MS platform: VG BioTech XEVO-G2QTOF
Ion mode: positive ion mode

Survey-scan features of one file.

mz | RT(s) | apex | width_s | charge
97.966 | 8 | 9.1e1 | 2 | -
97.971 | 10 | 6.2e1 | 6 | -
97.969 | 15 | 5.3e1 | 3 | -
141.958 | 21 | 6.8e1 | 3 | -
97.969 | 24 | 1.1e2 | 5 | -
97.969 | 40 | 5.6e1 | 6 | -
70.067 | 57 | 8.8e1 | 3 | -
84.044 | 59 | 1.0e3 | 3 | -
100.040 | 66 | 5.5e1 | 10 | -
82.029 | 80 | 6.0e2 | 6 | -
100.038 | 80 | 1.8e2 | 2 | -
84.046 | 84 | 3.6e2 | 9 | -
84.040 | 88 | 1.2e2 | 11 | -
77.038 | 106 | 6.6e1 | 8 | -
138.092 | 109 | 2.2e2 | 3 | -
121.064 | 109 | 2.1e3 | 6 | 1
93.068 | 109 | 2.3e2 | 3 | -
103.054 | 109 | 1.7e2 | 5 | -
151.075 | 124 | 2.4e2 | 3 | -
152.077 | 124 | 8.3e1 | 2 | -
120.078 | 138 | 2.3e2 | 4 | -
103.055 | 138 | 1.4e2 | 2 | -
117.036 | 160 | 7.4e1 | 5 | -
145.026 | 161 | 3.0e2 | 4 | -
163.038 | 162 | 3.1e3 | 4 | 1
135.045 | 162 | 1.6e2 | 4 | -
117.032 | 164 | 1.6e2 | 4 | -
105.070 | 168 | 1.1e3 | 4 | -
103.055 | 168 | 2.4e2 | 4 | -
120.058 | 168 | 2.2e2 | 4 | -
79.056 | 170 | 9.7e1 | 5 | -
77.036 | 170 | 8.2e1 | 6 | -
135.080 | 171 | 2.8e3 | 5 | 1
152.106 | 173 | 1.0e2 | 4 | -
163.039 | 185 | 8.1e3 | 4 | -
145.028 | 186 | 7.3e2 | 4 | 1
355.100 | 186 | 3.2e2 | 4 | -
117.032 | 186 | 2.4e2 | 3 | -
117.036 | 187 | 2.3e2 | 5 | -
89.038 | 188 | 8.2e1 | 6 | -
89.036 | 192 | 1.3e2 | 5 | -
287.054 | 252 | 1.4e3 | 2 | -
177.054 | 273 | 2.2e2 | 3 | -
171.081 | 277 | 1.2e2 | 3 | -
590.275 | 278 | 8.3e2 | 2 | 1
572.263 | 278 | 1.3e2 | 3 | -
422.193 | 278 | 6.7e1 | 2 | -
122.028 | 290 | 1.4e2 | 5 | -
624.284 | 300 | 1.5e3 | 5 | -
122.027 | 300 | 4.7e2 | 3 | -
299.164 | 300 | 1.3e2 | 4 | -
123.081 | 323 | 2.7e2 | 19 | -
109.067 | 323 | 4.1e1 | 16 | -
584.214 | 326 | 2.1e2 | 8 | -
299.164 | 326 | 1.2e2 | 6 | -
548.208 | 326 | 6.4e1 | 6 | -
467.249 | 327 | 2.2e2 | 9 | -
125.097 | 327 | 2.2e2 | 8 | -
432.232 | 327 | 6.4e1 | 7 | -
503.256 | 328 | 2.2e2 | 8 | -
431.232 | 328 | 1.1e2 | 10 | -
169.086 | 329 | 1.6e3 | 13 | 1
485.254 | 329 | 4.8e2 | 11 | 1
584.242 | 329 | 1.2e2 | 7 | -
585.227 | 329 | 1.1e2 | 8 | -
529.197 | 329 | 3.6e1 | 9 | -
153.090 | 331 | 1.3e2 | 6 | -
413.208 | 331 | 7.7e1 | 8 | -
585.202 | 331 | 5.3e1 | 6 | -
584.231 | 332 | 4.2e2 | 11 | -
566.212 | 332 | 5.6e1 | 9 | -
281.150 | 332 | 9.9e1 | 8 | -
125.058 | 332 | 9.8e1 | 11 | -
585.245 | 332 | 5.6e1 | 6 | -
468.257 | 334 | 1.5e2 | 4 | -
504.255 | 334 | 6.8e1 | 11 | -
107.085 | 335 | 7.3e1 | 7 | -
1054.533 | 347 | 7.1e1 | 3 | -
169.086 | 348 | 2.4e3 | 7 | -
488.268 | 348 | 2.5e2 | 3 | -
1091.517 | 348 | 2.1e2 | 4 | -
1072.503 | 348 | 1.7e2 | 4 | -
265.156 | 348 | 1.3e2 | 4 | -
567.227 | 349 | 2.1e3 | 4 | -
1170.475 | 349 | 1.4e3 | 4 | -
549.221 | 349 | 3.1e2 | 4 | -
433.233 | 350 | 3.7e2 | 4 | -
125.098 | 351 | 4.2e1 | 7 | -
123.081 | 353 | 6.7e2 | 6 | -
485.253 | 362 | 2.2e3 | 3 | -
299.164 | 362 | 4.6e2 | 2 | -
169.085 | 362 | 2.4e3 | 6 | 1
431.205 | 362 | 1.0e2 | 3 | -
170.094 | 362 | 9.7e1 | 5 | -
423.289 | 403 | 1.8e3 | 3 | 1
169.086 | 403 | 3.3e2 | 4 | -
689.322 | 403 | 8.2e1 | 5 | -
749.377 | 404 | 3.6e2 | 3 | -
405.287 | 404 | 2.9e2 | 3 | -
689.343 | 404 | 2.8e2 | 4 | -
